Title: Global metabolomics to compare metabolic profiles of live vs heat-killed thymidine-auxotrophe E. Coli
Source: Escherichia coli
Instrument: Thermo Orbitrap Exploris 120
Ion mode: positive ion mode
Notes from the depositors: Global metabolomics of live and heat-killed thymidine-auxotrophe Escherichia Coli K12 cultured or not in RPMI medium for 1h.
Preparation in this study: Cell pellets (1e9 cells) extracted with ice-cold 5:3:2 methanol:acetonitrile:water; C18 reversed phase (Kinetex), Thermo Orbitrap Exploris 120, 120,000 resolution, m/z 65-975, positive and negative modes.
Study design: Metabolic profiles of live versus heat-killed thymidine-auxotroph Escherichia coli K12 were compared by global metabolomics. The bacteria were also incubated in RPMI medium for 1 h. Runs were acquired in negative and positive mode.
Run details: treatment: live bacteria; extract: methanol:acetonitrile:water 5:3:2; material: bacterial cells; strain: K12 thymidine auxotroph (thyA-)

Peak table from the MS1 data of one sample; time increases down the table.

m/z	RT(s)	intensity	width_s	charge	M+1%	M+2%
714.214	185	1.1e5	13	1	62	46
406.329	185	9.8e4	3	1	25	-
425.135	185	7.3e4	6	-	-	-
567.177	185	4.8e4	3	1	59	-
384.347	185	3.9e4	4	-	-	-
214.108	185	3.4e4	1	-	-	-
216.923	186	8.8e5	2	-	-	-
110.522	187	4.9e4	2	-	-	-
670.468	188	3.8e4	3	-	-	-
214.109	188	3.2e4	4	-	-	-
685.204	188	4.2e4	18	-	-	-
216.923	189	9.7e5	3	-	-	-
90.977	189	7.4e5	4	-	-	-
175.098	189	1.1e5	6	-	-	-
99.055	189	8.9e5	6	-	-	-
84.064	189	3.8e4	19	-	-	-
130.098	189	3.2e4	2	-	-	-
126.103	190	5.2e5	2	1	5	-
128.118	190	4.2e5	2	-	-	-
87.092	190	2.4e5	2	-	-	-
131.082	190	1.1e5	3	-	-	-
125.071	190	9.4e4	4	-	-	-
113.108	190	8.4e4	2	-	-	-
86.079	190	6.8e4	2	-	-	-
101.108	190	4.2e4	5	-	-	-
158.092	190	3.5e4	3	-	-	-
216.923	190	1.0e6	5	-	-	-
730.568	190	3.2e4	1	-	-	-
100.112	190	1.6e5	81	-	-	-
684.203	190	7.2e4	17	-	-	-
110.522	190	5.0e4	3	-	-	-
686.542	190	3.9e4	2	-	-	-
214.109	191	3.9e4	5	-	-	-
667.479	191	5.0e4	2	2	82	-
169.108	191	3.8e4	10	-	-	-
112.520	192	9.4e4	3	-	-	-
642.515	192	5.7e4	2	-	-	-
286.837	192	3.2e4	12	-	-	-
90.977	192	6.4e5	2	-	-	-
645.466	193	5.6e4	2	2	72	-
628.195	193	7.5e5	2	1	50	28
633.150	193	1.9e5	2	1	41	25
598.489	193	7.4e4	2	-	-	-
69.800	193	3.6e4	1	-	-	-
656.227	193	3.6e4	2	-	-	-
623.453	194	7.5e4	2	2	77	-
202.078	194	1.0e6	12	-	-	-
554.463	194	9.4e4	2	1	34	-
440.410	194	4.6e4	4	-	-	-
432.841	194	3.2e4	22	-	-	-
90.977	194	7.1e5	3	-	-	-
175.098	194	1.2e5	1	-	-	-
110.522	194	5.5e4	6	-	-	-
644.591	194	3.3e4	41	-	-	-
133.033	194	3.2e4	2	-	-	-
216.923	194	1.1e6	1	-	-	-
601.440	194	8.5e4	2	2	53	-
204.088	194	5.6e4	3	-	-	-
565.567	194	5.1e4	9	-	-	-
431.165	194	3.5e4	2	-	-	-
236.060	194	3.4e4	1	-	-	-
471.105	195	4.5e5	2	1	16	54
172.115	195	4.1e5	2	1	8	-
510.437	195	8.8e4	2	-	-	-
96.068	195	6.7e4	2	-	-	-
511.440	195	4.8e4	1	-	-	-
475.099	195	3.4e4	3	-	-	-
191.093	195	3.2e4	13	-	-	-
112.520	195	1.1e5	2	-	-	-
579.427	195	1.1e5	2	2	60	-
128.144	195	3.3e4	19	-	-	-
170.096	195	8.7e4	88	-	-	-
466.410	195	8.5e4	2	1	26	-
202.078	196	9.9e5	1	-	-	-
301.900	196	3.8e4	35	-	-	-
112.520	196	9.6e4	2	-	-	-
175.098	196	9.6e4	1	-	-	-
90.977	196	8.0e5	2	-	-	-
422.384	196	6.7e4	2	-	-	-
175.098	197	1.3e5	3	-	-	-
557.413	197	1.0e5	2	2	68	-
728.530	197	4.2e4	6	-	-	-
427.340	197	3.5e4	2	-	-	-
121.064	197	5.8e4	1	-	-	-
308.816	197	5.8e4	72	-	-	-
99.056	197	1.0e6	4	-	-	-
123.079	197	2.5e5	2	-	-	-
127.087	197	5.9e4	2	-	-	-
378.358	197	4.9e4	2	-	-	-
110.522	197	4.4e4	1	-	-	-
214.109	197	3.9e4	4	-	-	-
383.313	197	3.7e4	2	-	-	-
130.533	197	3.4e4	9	-	-	-
142.134	197	3.4e4	6	-	-	-
284.295	198	3.8e5	2	1	18	-
587.549	198	6.2e4	14	1	50	-
130.098	198	3.2e4	4	-	-	-
371.163	198	2.1e5	8	1	21	-
535.400	198	1.2e5	2	2	68	-
727.526	198	7.7e4	4	-	-	-
429.121	198	7.7e4	4	-	-	-
439.150	198	7.0e4	4	-	-	-
82.048	198	4.3e4	7	-	-	-
507.138	198	3.4e4	8	-	-	-
732.480	198	3.3e4	5	-	-	-
107.061	199	1.2e5	3	-	-	-
217.105	199	2.5e5	88	-	-	-
515.865	199	3.1e4	2	-	-	-
310.310	199	1.1e5	2	-	-	-
513.387	199	8.8e4	2	2	68	-
112.520	199	8.5e4	3	-	-	-
661.465	200	5.2e4	3	-	-	-
491.374	200	5.0e4	3	2	71	-
195.123	201	9.5e4	86	-	-	-
632.277	201	3.8e5	4	1	28	-
924.270	201	3.9e4	6	1	70	-
745.597	201	3.5e4	2	-	-	-
548.828	201	3.5e4	16	-	-	-
90.977	201	8.6e5	3	-	-	-
88.112	201	7.6e5	19	-	-	-
114.092	201	4.5e4	6	-	-	-
469.361	202	3.6e4	2	-	-	-
110.522	203	5.0e4	14	-	-	-
606.970	203	4.4e4	5	-	-	-
214.109	204	4.0e4	2	-	-	-
216.923	204	1.1e6	3	-	-	-
369.888	204	3.3e4	33	-	-	-
687.443	204	4.9e4	10	-	-	-
606.468	204	4.6e4	6	-	-	-
113.108	204	1.1e5	2	-	-	-
193.145	204	5.3e4	8	-	-	-
119.082	204	3.9e4	2	-	-	-
222.171	204	3.9e4	8	-	-	-
184.108	204	3.6e4	4	-	-	-
336.326	204	3.4e4	2	-	-	-
670.468	206	1.1e5	3	1	44	-
675.424	206	3.3e4	3	-	-	-
685.436	207	3.8e5	12	1	48	-
161.082	207	3.1e5	16	-	-	-
200.093	207	1.2e5	5	-	-	-
193.108	207	6.2e4	18	-	-	-
214.109	207	5.1e4	3	-	-	-
206.104	207	4.8e4	13	-	-	-
197.103	207	4.3e4	14	-	-	-
158.092	207	4.1e4	12	-	-	-
680.481	207	5.6e5	12	1	48	-
663.454	207	3.7e5	10	1	43	13
708.512	207	1.7e5	14	-	-	-
736.543	207	4.1e4	14	-	-	-
105.954	207	3.8e4	47	-	-	-
118.123	207	3.6e4	16	-	-	-
731.492	207	1.5e5	12	1	52	18
142.098	208	1.0e5	6	-	-	-
156.077	208	8.9e4	12	-	-	-
127.106	208	3.5e4	18	-	-	-
301.176	208	3.4e4	3	-	-	-
101.071	208	6.0e5	2	-	-	-
101.035	208	4.3e5	2	-	-	-
155.129	208	1.1e5	5	-	-	-
114.075	208	6.6e4	4	-	-	-
100.063	208	6.2e4	6	-	-	-
215.104	208	6.0e4	14	-	-	-
682.487	208	6.2e4	12	-	-	-
507.366	208	5.0e4	4	-	-	-
124.051	208	4.9e4	35	-	-	-
183.088	208	4.1e4	13	-	-	-
793.528	208	4.0e4	10	-	-	-
183.124	208	3.5e4	21	-	-	-
90.977	208	9.9e5	6	-	-	-
133.530	208	3.9e4	11	-	-	-
335.306	208	3.2e4	7	-	-	-
112.520	209	8.8e4	3	-	-	-
174.077	209	6.0e4	6	-	-	-
214.108	209	5.2e4	1	-	-	-
186.077	209	4.8e4	10	-	-	-
164.093	209	4.2e4	6	-	-	-
256.131	209	3.6e4	5	-	-	-
163.098	209	7.0e5	10	-	-	-
175.098	209	2.0e5	6	-	-	-
98.071	209	1.5e5	5	-	-	-
138.066	209	1.4e5	34	-	-	-
109.076	209	1.2e5	14	-	-	-
74.060	209	1.0e5	7	-	-	-
189.113	209	1.0e5	16	-	-	-
152.082	209	9.6e4	3	-	-	-
169.145	209	8.8e4	6	-	-	-
318.845	209	5.4e4	37	-	-	-
72.081	209	4.9e4	13	-	-	-
227.104	209	4.6e4	20	-	-	-
162.103	209	4.6e4	21	-	-	-
162.086	209	4.2e4	5	-	-	-
187.098	209	4.1e4	19	-	-	-
235.167	209	3.5e4	8	-	-	-
142.134	209	3.4e4	8	-	-	-
141.066	209	4.7e4	10	-	-	-
706.499	209	4.6e4	14	-	-	-
682.806	209	3.4e4	19	-	-	-
214.109	210	4.4e4	1	-	-	-
519.139	210	3.8e4	4	-	-	-
195.088	210	3.4e4	21	-	-	-
